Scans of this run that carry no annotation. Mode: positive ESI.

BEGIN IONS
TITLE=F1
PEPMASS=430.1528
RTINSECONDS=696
311.265 100
410.273 28
411.315 26
319.140 12
304.196 12
312.293 12
412.305 11
392.320 9
382.237 8
303.231 6
END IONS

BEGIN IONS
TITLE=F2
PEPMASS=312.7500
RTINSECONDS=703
293.179 100
295.262 66
268.303 49
187.174 47
294.183 42
219.024 39
173.130 38
185.202 37
167.046 32
285.272 30
END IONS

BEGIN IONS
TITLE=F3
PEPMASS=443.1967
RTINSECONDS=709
425.282 100
301.112 35
397.290 26
426.293 25
407.320 17
423.242 16
283.176 12
355.282 12
395.324 10
424.292 9
END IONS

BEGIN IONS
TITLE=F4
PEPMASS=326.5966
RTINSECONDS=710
186.200 100
309.246 26
280.194 9
187.150 8
307.292 6
159.101 6
308.020 5
222.185 5
129.147 5
133.075 4
END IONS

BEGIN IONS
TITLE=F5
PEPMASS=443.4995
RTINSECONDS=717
425.315 100
424.322 44
311.281 36
426.276 30
409.262 27
407.243 23
369.266 21
165.001 19
428.964 17
261.125 16
END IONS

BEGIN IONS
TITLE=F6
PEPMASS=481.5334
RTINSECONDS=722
355.210 100
356.181 20
465.370 12
463.220 11
283.158 8
372.172 7
464.215 5
371.325 5
383.161 4
357.195 3
END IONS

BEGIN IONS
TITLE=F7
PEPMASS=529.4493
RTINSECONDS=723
497.278 100
510.368 89
511.345 63
520.847 63
329.179 61
519.867 54
468.384 51
520.361 49
479.295 46
460.348 39
END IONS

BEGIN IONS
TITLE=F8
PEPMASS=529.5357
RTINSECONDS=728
397.221 100
497.279 48
329.152 48
495.282 32
510.291 31
511.276 27
479.291 25
413.223 24
519.842 23
520.326 23
END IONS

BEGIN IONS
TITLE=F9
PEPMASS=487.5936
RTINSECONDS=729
469.276 100
468.415 91
470.325 46
442.337 23
460.415 23
471.353 21
428.406 20
468.060 20
479.892 20
426.183 20
END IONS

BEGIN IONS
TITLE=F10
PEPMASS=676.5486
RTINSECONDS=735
336.114 100
563.273 99
549.269 64
350.147 53
656.563 34
564.317 33
463.181 23
337.146 22
449.222 17
354.201 13
END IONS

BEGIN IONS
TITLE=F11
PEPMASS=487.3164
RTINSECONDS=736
467.361 100
468.375 99
469.257 68
470.325 41
344.350 41
305.107 20
451.358 16
471.307 16
450.076 15
457.452 13
END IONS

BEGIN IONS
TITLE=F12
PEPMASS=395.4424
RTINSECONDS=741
311.207 100
377.288 79
293.209 29
269.152 29
378.289 25
307.218 19
312.172 18
251.150 17
325.196 16
271.208 12
END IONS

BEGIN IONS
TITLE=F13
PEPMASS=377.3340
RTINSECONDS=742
159.094 100
171.108 97
157.049 94
251.123 64
253.148 45
293.195 44
197.075 41
249.123 32
185.090 21
155.120 20
END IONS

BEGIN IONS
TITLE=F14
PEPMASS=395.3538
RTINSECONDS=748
377.319 100
311.153 86
293.205 46
251.120 37
269.144 36
318.282 30
336.184 30
334.307 30
253.177 25
325.219 25
END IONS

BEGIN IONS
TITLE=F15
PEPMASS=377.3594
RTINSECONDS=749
171.079 100
159.075 66
157.107 66
197.084 36
250.145 29
293.255 26
183.101 26
305.228 22
186.157 19
253.105 18
END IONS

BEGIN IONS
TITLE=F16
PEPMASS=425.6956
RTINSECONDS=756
407.250 100
408.256 27
310.091 13
301.189 8
389.271 7
231.096 7
379.236 7
406.309 7
397.212 6
281.125 6
END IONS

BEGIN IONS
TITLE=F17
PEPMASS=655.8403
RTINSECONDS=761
375.309 100
393.282 60
376.290 36
377.232 23
394.242 20
251.123 7
395.317 6
249.168 5
250.089 4
235.115 4
END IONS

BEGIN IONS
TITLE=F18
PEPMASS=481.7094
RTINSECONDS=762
355.180 100
356.198 27
453.336 23
464.340 5
357.209 5
463.230 3
465.251 3
239.218 2
END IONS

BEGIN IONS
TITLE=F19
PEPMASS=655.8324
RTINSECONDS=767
636.432 100
610.383 88
639.385 85
594.306 78
638.503 73
637.447 73
622.407 48
377.159 47
646.382 45
595.287 40
END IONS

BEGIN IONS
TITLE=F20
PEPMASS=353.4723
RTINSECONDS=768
334.148 100
335.268 49
237.067 33
225.022 19
281.084 18
317.179 17
237.996 16
214.959 16
336.226 13
324.303 13
END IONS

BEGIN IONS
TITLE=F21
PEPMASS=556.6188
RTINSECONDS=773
282.243 100
300.271 56
538.504 49
520.519 28
539.500 18
283.258 18
301.317 14
521.515 12
302.261 3
540.352 3
END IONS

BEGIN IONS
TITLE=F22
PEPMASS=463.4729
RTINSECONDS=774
447.258 100
355.219 66
444.355 38
445.289 38
356.200 21
426.284 17
419.289 10
427.311 9
338.240 8
446.205 7
END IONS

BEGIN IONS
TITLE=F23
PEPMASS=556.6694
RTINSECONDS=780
298.269 100
299.261 91
537.466 38
300.255 34
282.239 32
538.394 22
539.438 13
520.558 10
536.470 9
283.334 7
END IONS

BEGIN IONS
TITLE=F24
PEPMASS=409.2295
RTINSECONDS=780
391.250 100
243.099 93
283.102 61
257.131 59
389.216 53
191.075 40
323.158 38
392.218 35
285.092 31
267.137 30
END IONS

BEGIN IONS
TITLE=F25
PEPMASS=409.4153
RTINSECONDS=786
391.258 100
284.147 71
285.162 58
365.227 44
267.145 39
392.295 34
321.194 25
265.100 22
223.087 22
307.132 20
END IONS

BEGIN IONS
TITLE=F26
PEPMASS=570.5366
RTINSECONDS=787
296.281 100
552.520 51
314.327 47
297.293 29
534.551 28
553.511 16
535.574 14
551.498 10
315.265 9
282.262 8
END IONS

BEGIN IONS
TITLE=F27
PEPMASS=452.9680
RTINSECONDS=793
313.356 100
411.182 62
309.118 48
413.203 31
184.176 28
325.053 24
433.194 18
443.339 13
432.416 11
450.460 10
END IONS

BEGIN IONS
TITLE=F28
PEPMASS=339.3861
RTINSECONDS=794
321.272 100
303.312 34
322.251 18
213.138 10
304.310 10
241.218 9
255.162 9
227.153 8
199.146 7
149.117 6
END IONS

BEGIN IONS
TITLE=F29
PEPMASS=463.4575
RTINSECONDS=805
355.172 100
444.275 53
445.263 35
356.212 19
447.286 15
446.206 8
421.241 7
406.253 6
435.239 6
402.336 5
END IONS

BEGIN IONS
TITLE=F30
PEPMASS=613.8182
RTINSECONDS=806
331.164 100
335.219 38
594.462 34
576.390 20
595.420 19
560.544 18
332.121 15
597.419 14
459.203 14
578.473 13
END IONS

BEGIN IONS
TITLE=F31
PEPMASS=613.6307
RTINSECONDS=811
335.215 100
597.416 85
594.466 56
595.354 50
576.534 39
336.197 31
317.194 25
596.493 24
548.524 19
331.271 18
END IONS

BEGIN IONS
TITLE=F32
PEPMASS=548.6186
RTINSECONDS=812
292.243 100
293.241 22
300.281 18
530.516 11
282.334 8
301.298 4
294.303 3
283.262 3
531.356 3
512.544 2
END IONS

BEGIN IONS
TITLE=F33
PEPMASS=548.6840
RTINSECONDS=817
294.263 100
292.232 37
295.268 27
530.465 17
298.234 16
280.289 11
300.234 7
293.244 6
531.256 5
532.446 5
END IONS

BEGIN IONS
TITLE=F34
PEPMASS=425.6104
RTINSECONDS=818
407.278 100
406.243 97
283.144 63
408.251 60
409.241 52
379.295 29
301.125 26
255.181 25
397.321 20
381.354 19
END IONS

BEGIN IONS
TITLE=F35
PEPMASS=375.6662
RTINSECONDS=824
249.117 100
251.137 75
250.112 31
223.125 24
252.136 23
277.147 19
305.197 19
209.149 14
291.179 12
157.138 12
END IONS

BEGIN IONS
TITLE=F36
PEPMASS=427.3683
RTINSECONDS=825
409.302 100
285.156 26
410.287 24
391.259 13
267.144 10
303.187 10
339.187 10
408.307 9
286.179 7
283.147 7
END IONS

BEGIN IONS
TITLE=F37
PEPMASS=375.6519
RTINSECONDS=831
249.136 100
251.121 62
250.123 31
223.101 24
252.110 18
263.155 16
291.207 15
235.119 12
209.109 12
277.118 10
END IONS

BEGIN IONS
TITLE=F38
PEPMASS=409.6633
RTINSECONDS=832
353.270 100
391.238 99
267.138 46
269.169 46
285.105 44
393.288 39
283.143 36
392.235 34
191.091 29
265.110 27
END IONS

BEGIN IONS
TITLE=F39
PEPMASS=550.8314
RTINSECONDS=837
294.270 100
295.281 17
300.263 14
532.441 7
296.241 4
282.329 4
283.308 3
533.590 3
END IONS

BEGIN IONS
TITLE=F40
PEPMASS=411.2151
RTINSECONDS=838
391.274 100
285.164 94
393.275 60
243.123 53
283.145 52
287.151 45
284.135 40
267.126 39
269.131 39
392.287 38
END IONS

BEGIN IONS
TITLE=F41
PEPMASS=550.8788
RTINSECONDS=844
294.276 100
296.282 44
300.264 22
295.218 19
532.540 12
533.505 10
297.311 9
534.428 8
298.268 7
282.208 5
END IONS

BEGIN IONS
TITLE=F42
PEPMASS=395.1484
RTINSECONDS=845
311.214 100
377.300 91
269.154 42
293.208 34
378.325 28
251.144 28
268.158 24
312.164 20
307.213 19
325.176 15
END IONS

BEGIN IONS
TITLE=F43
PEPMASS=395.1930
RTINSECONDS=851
311.194 100
377.278 98
269.174 50
293.189 32
251.185 28
378.263 25
312.222 21
325.191 19
307.203 19
375.335 14
END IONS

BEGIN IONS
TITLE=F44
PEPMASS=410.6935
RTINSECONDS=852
285.126 100
339.214 30
283.152 23
286.157 20
189.070 11
391.272 9
340.196 9
217.064 9
311.150 7
392.319 7
END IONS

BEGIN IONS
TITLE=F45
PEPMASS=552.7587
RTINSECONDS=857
296.285 100
297.289 20
300.253 19
282.254 8
534.536 8
298.236 3
535.531 2
265.227 2
301.193 2
END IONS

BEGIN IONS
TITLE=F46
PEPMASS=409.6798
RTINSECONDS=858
391.289 100
285.143 74
339.183 41
392.263 32
283.101 31
189.033 27
267.124 18
296.193 16
191.085 16
133.157 15
END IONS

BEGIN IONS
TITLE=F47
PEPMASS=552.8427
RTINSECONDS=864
296.311 100
297.344 18
534.479 11
300.199 11
282.236 7
301.192 3
283.173 3
298.298 3
535.569 2
265.221 2
END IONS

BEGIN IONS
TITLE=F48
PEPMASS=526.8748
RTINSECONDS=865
270.270 100
300.293 14
509.484 10
271.271 10
508.486 8
508.295 6
301.254 5
327.156 4
243.123 4
469.772 4
END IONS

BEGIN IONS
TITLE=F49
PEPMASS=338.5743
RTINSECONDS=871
321.304 100
303.279 95
304.318 20
322.334 19
135.075 12
149.106 11
163.161 10
254.223 8
123.059 8
137.138 7
END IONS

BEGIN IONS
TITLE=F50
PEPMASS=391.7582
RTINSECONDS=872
268.149 100
149.037 33
269.166 24
267.119 10
279.123 9
167.039 7
113.062 6
237.199 5
253.116 5
373.234 5
END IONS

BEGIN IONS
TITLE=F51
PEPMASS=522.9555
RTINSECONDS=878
298.323 100
270.311 71
271.341 16
299.333 15
296.368 2
END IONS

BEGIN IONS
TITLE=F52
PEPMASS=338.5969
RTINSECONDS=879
303.274 100
321.294 85
322.267 17
304.229 14
233.171 12
163.121 12
135.144 11
137.068 9
109.072 9
191.041 8
END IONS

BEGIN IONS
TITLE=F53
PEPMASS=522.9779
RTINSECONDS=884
298.328 100
270.292 70
299.358 25
271.333 20
296.370 5
283.142 3
491.183 3
363.180 3
239.212 3
459.377 2
END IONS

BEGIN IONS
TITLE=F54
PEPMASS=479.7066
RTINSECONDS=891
197.120 100
461.235 32
460.467 32
405.263 26
463.192 24
406.316 20
369.209 20
435.393 19
462.253 18
425.320 16
END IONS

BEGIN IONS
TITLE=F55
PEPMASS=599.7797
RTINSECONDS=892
399.261 100
371.212 33
419.275 32
583.490 16
536.587 15
580.146 15
515.378 15
582.538 14
506.490 13
455.272 13
END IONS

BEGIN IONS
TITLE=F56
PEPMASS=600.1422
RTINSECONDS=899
583.298 100
580.350 90
399.207 89
436.324 72
371.218 68
581.358 66
581.134 66
437.389 64
372.230 57
598.529 55
END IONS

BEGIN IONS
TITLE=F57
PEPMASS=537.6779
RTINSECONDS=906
255.139 100
197.024 14
256.115 13
502.581 8
213.105 7
527.147 4
257.067 3
295.085 3
520.552 2
422.334 2
END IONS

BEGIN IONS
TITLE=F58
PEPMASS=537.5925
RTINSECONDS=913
255.111 100
518.540 26
519.405 12
497.370 9
213.075 9
197.121 8
256.138 8
401.332 7
402.244 5
441.246 4
END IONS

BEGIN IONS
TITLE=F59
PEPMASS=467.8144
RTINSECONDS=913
283.091 100
355.144 97
448.391 85
449.311 83
239.087 75
198.946 74
401.254 64
434.295 59
408.208 57
420.206 57
END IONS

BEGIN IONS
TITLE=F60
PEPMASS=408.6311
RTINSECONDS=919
366.291 100
350.268 91
364.289 48
390.324 43
380.308 38
351.273 33
226.106 33
367.322 26
240.206 25
268.148 25
END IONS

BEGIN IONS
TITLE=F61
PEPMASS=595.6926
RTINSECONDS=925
313.157 100
255.112 22
271.104 17
314.224 12
272.115 6
256.143 3
537.408 2
315.185 2
213.038 2
END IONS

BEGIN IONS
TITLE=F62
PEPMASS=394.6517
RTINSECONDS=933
134.086 100
323.245 49
322.226 32
135.104 12
282.208 9
324.225 5
252.191 3
308.209 3
309.158 3
119.111 3
END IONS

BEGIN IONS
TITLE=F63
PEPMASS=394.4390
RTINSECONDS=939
268.131 100
269.134 35
267.146 19
335.257 12
134.111 10
199.080 8
309.206 8
251.138 7
270.170 7
211.104 6
END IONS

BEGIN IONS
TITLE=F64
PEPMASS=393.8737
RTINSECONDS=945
268.135 100
134.120 51
269.138 42
323.219 27
267.144 21
322.209 19
335.293 14
336.297 11
199.069 11
251.168 9
END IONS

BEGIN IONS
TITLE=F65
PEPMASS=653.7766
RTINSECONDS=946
371.205 100
313.185 32
329.207 24
372.182 16
271.144 14
314.155 8
330.202 4
373.162 4
629.303 3
255.063 2
END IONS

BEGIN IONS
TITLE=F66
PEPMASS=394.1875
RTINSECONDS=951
268.151 100
134.072 99
269.152 43
323.250 37
322.170 22
335.210 22
267.124 20
337.244 18
211.104 13
251.145 10
END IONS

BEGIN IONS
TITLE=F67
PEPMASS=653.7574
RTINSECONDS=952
371.202 100
313.168 40
329.125 21
372.194 15
271.115 10
330.178 6
314.165 5
END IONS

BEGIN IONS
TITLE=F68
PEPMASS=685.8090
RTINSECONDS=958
429.236 100
371.264 28
430.253 23
387.206 16
329.144 13
372.253 6
388.335 5
313.101 5
618.336 4
547.178 3
END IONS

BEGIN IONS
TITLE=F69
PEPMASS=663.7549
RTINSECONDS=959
607.345 100
551.314 85
552.289 38
608.300 29
495.290 23
496.235 19
553.315 5
497.300 3
617.284 2
END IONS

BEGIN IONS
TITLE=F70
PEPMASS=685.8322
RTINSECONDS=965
429.262 100
371.201 27
430.283 23
387.200 20
329.153 8
372.249 6
431.245 3
388.220 3
330.143 2
515.465 2
END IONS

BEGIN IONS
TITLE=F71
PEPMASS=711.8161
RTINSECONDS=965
429.270 100
371.224 40
387.195 22
430.232 19
329.183 14
372.200 9
388.177 4
431.246 4
330.112 2
END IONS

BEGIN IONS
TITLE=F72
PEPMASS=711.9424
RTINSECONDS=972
429.262 100
371.217 34
430.302 21
387.157 21
329.180 10
372.199 7
388.269 5
313.244 3
END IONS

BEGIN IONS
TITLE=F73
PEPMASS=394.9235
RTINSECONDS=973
134.097 100
269.149 72
323.206 66
268.153 53
377.260 47
282.129 36
270.168 26
322.238 24
335.190 21
135.125 18
END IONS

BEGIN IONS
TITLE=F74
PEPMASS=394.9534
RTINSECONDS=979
134.073 100
268.129 51
323.236 49
322.227 30
269.154 29
377.284 21
267.102 20
375.252 17
135.083 15
335.253 13
END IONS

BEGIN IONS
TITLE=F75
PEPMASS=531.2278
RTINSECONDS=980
512.495 100
513.512 50
511.383 35
349.134 33
493.360 30
395.384 18
195.049 13
515.361 11
514.344 9
282.238 9
END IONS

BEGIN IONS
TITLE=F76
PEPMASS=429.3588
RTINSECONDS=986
261.067 100
311.300 86
309.238 79
359.288 59
226.885 55
218.138 47
268.965 44
163.133 43
427.495 42
315.037 40
END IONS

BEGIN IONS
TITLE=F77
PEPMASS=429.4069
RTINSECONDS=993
261.107 100
311.281 80
409.358 75
387.232 60
410.248 43
309.288 33
285.095 29
411.315 25
427.286 24
401.281 23
END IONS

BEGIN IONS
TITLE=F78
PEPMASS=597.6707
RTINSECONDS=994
313.181 100
255.135 35
578.549 26
315.159 24
314.188 23
521.326 19
579.426 18
317.136 15
536.509 15
539.433 14
END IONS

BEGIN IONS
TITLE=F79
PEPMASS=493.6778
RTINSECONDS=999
381.261 100
382.221 24
269.101 15
475.453 6
475.119 4
261.129 3
383.242 3
476.436 3
243.228 2
END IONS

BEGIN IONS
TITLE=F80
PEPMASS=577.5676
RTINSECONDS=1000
357.241 100
535.413 51
299.161 45
295.147 36
358.236 27
280.267 24
326.293 23
560.402 20
561.467 14
437.187 14
END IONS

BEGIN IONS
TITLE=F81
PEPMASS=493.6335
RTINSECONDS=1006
381.238 100
475.409 31
382.239 17
269.084 17
476.403 15
261.184 12
243.152 9
477.323 7
278.891 4
491.518 4
END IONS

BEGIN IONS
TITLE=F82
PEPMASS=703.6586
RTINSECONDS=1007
569.260 100
419.164 63
570.316 48
569.438 37
634.766 31
263.063 28
485.310 26
635.529 22
687.467 22
686.457 18
END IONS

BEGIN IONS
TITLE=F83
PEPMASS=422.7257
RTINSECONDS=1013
336.255 100
337.251 50
134.091 32
148.077 15
350.231 10
322.272 9
296.224 8
338.253 6
351.278 6
364.309 4
END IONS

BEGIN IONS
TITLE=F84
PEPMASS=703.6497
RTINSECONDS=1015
570.398 100
419.204 100
313.282 92
684.507 88
569.281 66
687.555 65
641.157 58
665.571 57
569.460 56
577.428 55
END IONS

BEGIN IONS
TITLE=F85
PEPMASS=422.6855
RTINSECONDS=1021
336.257 100
337.230 26
148.083 13
350.286 11
134.128 10
322.228 7
296.209 4
338.297 3
351.271 3
323.210 3
END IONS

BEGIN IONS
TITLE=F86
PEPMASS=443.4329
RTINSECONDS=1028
261.063 100
306.809 35
308.799 19
441.378 16
426.443 12
387.210 11
226.974 9
397.169 9
358.047 9
226.783 9
END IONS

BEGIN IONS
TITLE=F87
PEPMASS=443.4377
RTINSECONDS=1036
261.075 100
226.835 27
306.848 25
424.350 25
426.262 24
308.775 16
399.246 15
327.277 14
315.133 14
374.857 13
END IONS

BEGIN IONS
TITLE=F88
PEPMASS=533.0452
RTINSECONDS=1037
531.340 100
195.089 57
349.148 45
251.161 25
515.282 18
196.107 14
350.177 9
481.549 9
495.295 8
392.116 7
END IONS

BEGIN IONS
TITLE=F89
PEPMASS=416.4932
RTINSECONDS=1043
276.093 100
358.174 27
277.104 25
250.080 23
318.112 15
262.106 13
248.076 13
344.150 12
263.086 11
290.166 10
END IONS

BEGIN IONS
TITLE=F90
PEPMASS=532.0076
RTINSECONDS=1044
514.539 100
317.161 68
515.460 49
349.123 28
195.088 23
318.217 13
282.280 12
339.292 8
512.454 8
530.073 8
END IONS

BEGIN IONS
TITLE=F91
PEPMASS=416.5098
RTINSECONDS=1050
276.095 100
358.193 32
250.049 21
277.084 16
318.135 16
262.054 15
344.175 14
261.093 11
359.147 11
290.097 10
END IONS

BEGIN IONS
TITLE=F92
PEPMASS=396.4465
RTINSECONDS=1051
340.340 100
130.134 56
341.350 26
284.282 9
134.134 9
377.252 5
323.255 5
311.026 4
311.178 4
226.884 3
END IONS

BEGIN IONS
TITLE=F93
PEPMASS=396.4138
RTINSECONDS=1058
130.133 100
340.331 99
134.095 91
394.335 63
377.287 48
323.238 39
311.155 31
341.393 28
322.229 27
349.215 24
END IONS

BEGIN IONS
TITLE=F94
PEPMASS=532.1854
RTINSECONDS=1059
514.506 100
515.520 37
349.162 27
512.463 19
530.195 12
195.057 12
282.334 8
250.228 6
362.811 6
513.503 5
END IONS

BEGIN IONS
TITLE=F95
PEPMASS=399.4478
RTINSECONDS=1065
329.136 100
217.038 48
328.173 46
369.768 22
380.196 20
391.242 18
327.369 17
285.993 15
287.101 14
381.180 14
END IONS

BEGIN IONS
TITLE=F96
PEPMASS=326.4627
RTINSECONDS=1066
186.191 100
269.071 9
184.202 6
210.241 4
301.771 3
239.232 3
225.128 3
265.268 3
261.084 3
324.774 2
END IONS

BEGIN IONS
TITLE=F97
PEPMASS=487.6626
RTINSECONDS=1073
305.107 100
415.203 97
413.120 67
464.166 53
345.086 50
339.232 47
437.474 44
478.339 43
439.463 43
371.122 42
END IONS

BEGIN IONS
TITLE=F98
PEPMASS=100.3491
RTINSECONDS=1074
100.392 100
END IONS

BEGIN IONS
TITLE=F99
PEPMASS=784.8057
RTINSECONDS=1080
737.416 100
413.177 89
487.206 84
503.357 69
765.447 63
502.369 57
599.540 52
767.837 51
501.420 49
739.521 48
END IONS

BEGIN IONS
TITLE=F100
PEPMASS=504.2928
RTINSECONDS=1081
445.266 100
446.252 29
443.223 17
482.239 13
502.279 12
163.002 12
484.563 11
444.298 11
493.581 9
265.153 7
END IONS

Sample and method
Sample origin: Fungi
Mass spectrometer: amaZon X
Preparation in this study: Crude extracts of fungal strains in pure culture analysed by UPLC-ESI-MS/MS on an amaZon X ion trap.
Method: UPLC-ESI-MS/MS, amaZon X
Material: crude extract of pure fungal culture
Setting: root endosphere isolate
Dataset: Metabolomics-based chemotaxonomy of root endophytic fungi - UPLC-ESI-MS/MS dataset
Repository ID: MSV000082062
